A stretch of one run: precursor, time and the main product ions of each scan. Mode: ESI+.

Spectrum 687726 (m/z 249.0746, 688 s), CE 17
105.0300 34; 116.0675 57; 119.0458 43; 124.0720 81; 129.0288 100; 132.9729 38; 149.0591 76; 158.0213 56; 158.0605 119; 158.9727 79; 196.9645 138; 205.1172 93; 214.0951 58; 222.0900 55; 223.9754 774; 230.0933 66; 231.0613 103; 232.0725 45; 232.1020 57; 249.0728 999

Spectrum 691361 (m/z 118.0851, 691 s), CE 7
102.0432 22; 103.0548 12; 118.0850 999

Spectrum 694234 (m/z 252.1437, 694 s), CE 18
104.1055 999; 105.1089 60; 114.1252 75; 116.0680 86; 132.1000 215; 196.9631 72; 223.9753 140; 252.1428 335

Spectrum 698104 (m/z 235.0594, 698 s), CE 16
107.9855 20; 118.9280 11; 135.0088 63; 159.0473 68; 217.0478 258; 218.0899 29; 235.0586 999

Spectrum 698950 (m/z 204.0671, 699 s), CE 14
103.0202 922; 119.0122 62; 121.0337 65; 129.0370 130; 131.0143 648; 132.0158 67; 133.0300 45; 141.0357 479; 144.1007 41; 146.0562 56; 147.0453 87; 149.0421 46; 157.0939 53; 157.1340 43; 158.0643 164; 159.0465 999; 160.0464 134; 176.0719 97; 177.0695 63; 204.0679 538

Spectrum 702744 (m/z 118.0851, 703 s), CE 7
100.0193 25; 101.0039 31; 118.0848 999

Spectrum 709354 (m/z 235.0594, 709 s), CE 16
116.0732 47; 125.0944 49; 135.0096 39; 193.9637 41; 217.0471 42; 235.0571 999

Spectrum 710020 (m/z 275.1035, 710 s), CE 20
100.0740 61; 102.0533 106; 103.0196 383; 104.0223 52; 105.0177 82; 106.0819 103; 115.0863 58; 116.9971 161; 119.0154 56; 129.0353 94; 130.0307 135; 131.0139 284; 131.0490 117; 132.0310 42; 141.0332 73; 147.0927 56; 148.0404 97; 155.0773 45; 159.0454 999; 160.0509 82; 176.0691 146; 182.9561 69; 186.0480 47; 188.0785 54; 191.9811 63; 201.0014 130; 204.0668 574; 220.9178 49; 229.0978 645; 230.0800 108; 230.0956 69; 256.2631 49; 257.0946 675; 257.2666 43; 275.1028 923

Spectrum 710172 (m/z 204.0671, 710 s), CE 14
101.0034 114; 103.0206 705; 103.8696 41; 104.9984 127; 116.9965 129; 117.0330 59; 119.0135 77; 120.0626 49; 129.0355 44; 130.0304 43; 131.0144 656; 133.0105 40; 133.0300 125; 135.0096 65; 141.0356 81; 147.0463 138; 148.0390 49; 158.0615 47; 159.0446 999; 160.0467 255; 161.0414 64; 176.0698 47; 204.0662 512

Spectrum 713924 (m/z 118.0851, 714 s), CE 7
101.0044 51; 118.0847 999

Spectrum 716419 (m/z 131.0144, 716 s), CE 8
101.0037 49; 104.0222 70; 104.9981 29; 113.0041 677; 131.0143 999

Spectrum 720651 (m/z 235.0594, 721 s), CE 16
146.9871 7; 147.1140 72; 159.0463 31; 177.0547 30; 218.0318 25; 218.0498 41; 235.0583 999

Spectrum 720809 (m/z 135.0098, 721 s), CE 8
104.9983 124; 107.0165 31; 110.0350 12; 119.0116 55; 135.0095 999

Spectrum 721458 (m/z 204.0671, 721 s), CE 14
103.0198 694; 104.0200 90; 107.0149 66; 113.0031 57; 116.9990 40; 127.0192 64; 131.0143 436; 132.0157 77; 133.0304 46; 141.0357 329; 142.0352 74; 145.0726 87; 147.0462 75; 148.0420 88; 159.0457 999; 159.1089 63; 160.0470 209; 186.0545 47; 204.0666 410

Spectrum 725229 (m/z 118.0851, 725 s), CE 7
103.0195 20; 118.0848 999

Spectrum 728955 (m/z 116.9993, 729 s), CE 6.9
101.0044 17; 116.9991 999

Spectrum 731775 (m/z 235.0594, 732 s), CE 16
100.9547 50; 135.0541 57; 136.0565 65; 136.9305 69; 153.1216 48; 159.1089 26; 183.1068 29; 217.0471 47; 235.0595 999

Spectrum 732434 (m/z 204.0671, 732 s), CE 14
103.0201 663; 104.0227 95; 104.9995 67; 106.9769 53; 116.9988 76; 129.0326 52; 131.0148 380; 132.0179 102; 141.0361 57; 147.0457 182; 159.0453 999; 160.0488 77; 175.0774 41; 186.0550 44; 187.0534 40; 204.0666 280

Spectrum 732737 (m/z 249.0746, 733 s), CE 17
105.0335 120; 109.0619 168; 114.0888 147; 115.0930 116; 119.0153 141; 121.0644 120; 128.0682 138; 132.1011 103; 134.0119 128; 148.9401 71; 159.0562 49; 164.9664 218; 175.0961 162; 179.0686 49; 188.1267 78; 190.0278 203; 203.0457 112; 203.1298 245; 206.0260 58; 207.0594 471; 220.1159 131; 222.0735 90; 223.9724 370; 224.7986 227; 230.0998 48; 231.0950 111; 232.0704 158; 233.0896 337; 242.2003 144; 249.0745 999

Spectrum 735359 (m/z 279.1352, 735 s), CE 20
107.0466 17; 108.9930 15; 115.0821 29; 120.0092 21; 125.0695 21; 135.0096 41; 138.9504 27; 139.0455 15; 141.0666 19; 141.1002 44; 141.1312 15; 143.1160 20; 144.0422 25; 149.0222 328; 158.0633 13; 159.0439 24; 159.1133 19; 176.9631 17; 181.9567 25; 182.9568 102; 186.1115 13; 196.9607 15; 198.1201 16; 199.1902 15; 202.0867 101; 204.0910 22; 225.0780 22; 233.0495 18; 238.9809 34; 243.1141 17; 245.1266 55; 260.1525 18; 261.1260 111; 264.0998 15; 279.1343 999

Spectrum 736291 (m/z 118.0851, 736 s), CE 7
101.0074 9; 118.0847 999

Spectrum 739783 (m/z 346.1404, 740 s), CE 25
113.1059 51; 123.0769 52; 127.0848 51; 130.0503 65; 133.0862 42; 143.0797 999; 144.0759 42; 152.1117 51; 153.1032 84; 158.9772 65; 162.1026 47; 162.9851 63; 163.0560 46; 169.1421 41; 199.9626 41; 226.1497 52; 230.0852 66; 241.2365 44; 242.1934 44; 255.0741 55; 273.1239 41; 346.1385 178

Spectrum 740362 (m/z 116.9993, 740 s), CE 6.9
116.0216 13; 116.0699 30; 116.9989 999; 117.0668 38

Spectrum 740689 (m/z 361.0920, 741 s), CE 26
113.1066 169; 117.0672 139; 134.0923 152; 143.0783 128; 144.1469 143; 154.0854 130; 157.0946 237; 159.0459 253; 166.0948 198; 166.9613 235; 181.9588 298; 182.9569 464; 183.9550 132; 188.9821 135; 191.9808 132; 192.9807 151; 204.9782 333; 205.9967 293; 206.9927 282; 219.0117 156; 219.9768 326; 220.9730 999; 222.9702 130; 234.0008 138; 234.9865 196; 245.9889 132; 246.9884 213; 261.0530 155; 263.0196 418; 275.9996 187; 276.9991 438; 277.9970 157; 289.0377 225; 319.0414 128; 319.1772 157; 344.1610 139

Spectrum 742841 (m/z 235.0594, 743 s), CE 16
107.0129 43; 124.0835 49; 129.0355 24; 130.0820 39; 135.0096 31; 135.9910 46; 138.9534 18; 153.1000 14; 176.9621 15; 193.9219 37; 217.0513 40; 235.0596 999

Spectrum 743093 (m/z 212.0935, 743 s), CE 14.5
121.0290 77; 123.0076 138; 125.0911 87; 130.0314 69; 132.0477 43; 134.0279 57; 140.9640 77; 141.1017 66; 142.0939 97; 147.0455 149; 148.0489 52; 153.0430 65; 163.0738 96; 176.0462 62; 176.0718 999; 177.0735 147; 212.0916 551

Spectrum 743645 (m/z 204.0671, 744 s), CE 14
103.0196 672; 104.0227 91; 113.0048 65; 117.0340 71; 131.0143 328; 132.0616 71; 141.0354 65; 147.0449 204; 148.0507 59; 158.0608 80; 159.0444 999; 160.0470 144; 161.0211 48; 176.0705 156; 204.0668 496

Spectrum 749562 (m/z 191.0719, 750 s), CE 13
103.0197 809; 104.0223 52; 106.0857 141; 111.0089 61; 112.0720 77; 113.0029 182; 114.0084 89; 115.0007 89; 115.0194 144; 116.9992 405; 117.0336 171; 119.0141 523; 120.0129 91; 123.0113 41; 128.0957 67; 129.0356 83; 131.0138 247; 132.9703 88; 133.0293 999; 134.0286 190; 135.0073 235; 141.0360 72; 144.0446 48; 146.0302 85; 147.9993 40; 148.1124 54; 149.0232 191; 159.0460 773; 173.0661 66; 174.0600 45; 191.0729 228

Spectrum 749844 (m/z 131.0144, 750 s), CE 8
113.0037 398; 114.0067 57; 114.0533 22; 115.0184 44; 131.0142 999

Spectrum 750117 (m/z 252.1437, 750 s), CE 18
104.1055 999; 114.1261 84; 116.0689 70; 132.1002 129; 136.0597 48; 223.9756 71; 252.1419 224

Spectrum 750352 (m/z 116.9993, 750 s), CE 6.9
102.0518 28; 116.9993 999

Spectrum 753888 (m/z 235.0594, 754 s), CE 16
104.9978 40; 110.0679 38; 130.0623 86; 132.0638 28; 159.0433 64; 175.9212 39; 177.0640 7; 198.9154 21; 217.0479 63; 235.0585 999

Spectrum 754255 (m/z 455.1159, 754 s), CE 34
102.0887 295; 115.0861 201; 126.0781 280; 129.1027 180; 146.0808 157; 147.0626 286; 152.0074 232; 153.0322 154; 157.0946 191; 166.1301 273; 171.1565 153; 172.1413 208; 201.1228 229; 213.1174 305; 214.0202 211; 217.0509 443; 235.0566 999; 238.1076 546; 242.0499 310; 243.0457 314; 263.1382 178; 266.1023 384; 267.1024 209; 281.1235 168; 281.1530 304; 289.1548 339; 307.6725 202; 308.1553 199; 318.9918 153; 322.1461 273; 335.0809 150; 339.9949 157; 366.2202 275; 411.1040 394; 437.2546 158; 455.1152 307

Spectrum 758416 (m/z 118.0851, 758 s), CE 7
101.0043 11; 103.0161 31; 118.0853 999

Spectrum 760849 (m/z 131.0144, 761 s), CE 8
101.0024 89; 103.0192 63; 104.9978 60; 113.0038 907; 114.0023 77; 115.0225 50; 131.0143 999

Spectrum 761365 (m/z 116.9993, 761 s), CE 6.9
100.0767 30; 116.9993 999

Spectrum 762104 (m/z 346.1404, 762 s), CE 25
111.0909 43; 112.0846 43; 113.0696 46; 113.1065 71; 123.0895 63; 127.0848 63; 131.0129 105; 136.0599 109; 138.0990 49; 139.1071 44; 141.1024 48; 143.0794 999; 151.1067 41; 155.0773 49; 156.1489 44; 159.0458 67; 169.1240 49; 173.0529 41; 185.1293 41; 193.1415 56; 202.0882 47; 220.0123 58; 231.1694 75; 305.0616 57; 330.1462 48; 346.1376 87

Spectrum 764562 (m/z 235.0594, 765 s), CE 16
120.9610 90; 135.0098 38; 139.1738 10; 145.0280 86; 150.0258 30; 159.0433 93; 189.1120 7; 217.0471 34; 227.1215 67; 235.0589 999

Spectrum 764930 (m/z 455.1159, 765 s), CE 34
113.1074 153; 119.0117 124; 121.0989 79; 126.1246 114; 127.0848 72; 128.0878 131; 129.0989 131; 131.1143 151; 135.0098 174; 141.0627 102; 143.1117 213; 155.0800 130; 156.1444 100; 159.1124 74; 171.1545 114; 172.1401 133; 184.1405 115; 196.1404 87; 199.1263 79; 199.1508 109; 202.0868 150; 209.0363 82; 217.0467 84; 235.0577 999; 238.1099 134; 243.0450 191; 244.0424 190; 261.0613 91; 266.1011 136; 280.1157 126; 322.1519 106; 412.1006 122; 419.0922 209; 437.1068 82; 453.2365 73; 455.1125 235

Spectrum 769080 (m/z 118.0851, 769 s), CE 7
116.9991 191; 117.9048 24; 117.9997 75; 118.0296 27; 118.0850 999; 118.1432 7

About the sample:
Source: Homo sapiens
Mass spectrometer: Agilent 6550 QTOF
This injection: clinical group: unexplained infertility; method: HILIC positive mode; material: follicular fluid; sample source: Follicular fluid; fertility status: UI
Dataset: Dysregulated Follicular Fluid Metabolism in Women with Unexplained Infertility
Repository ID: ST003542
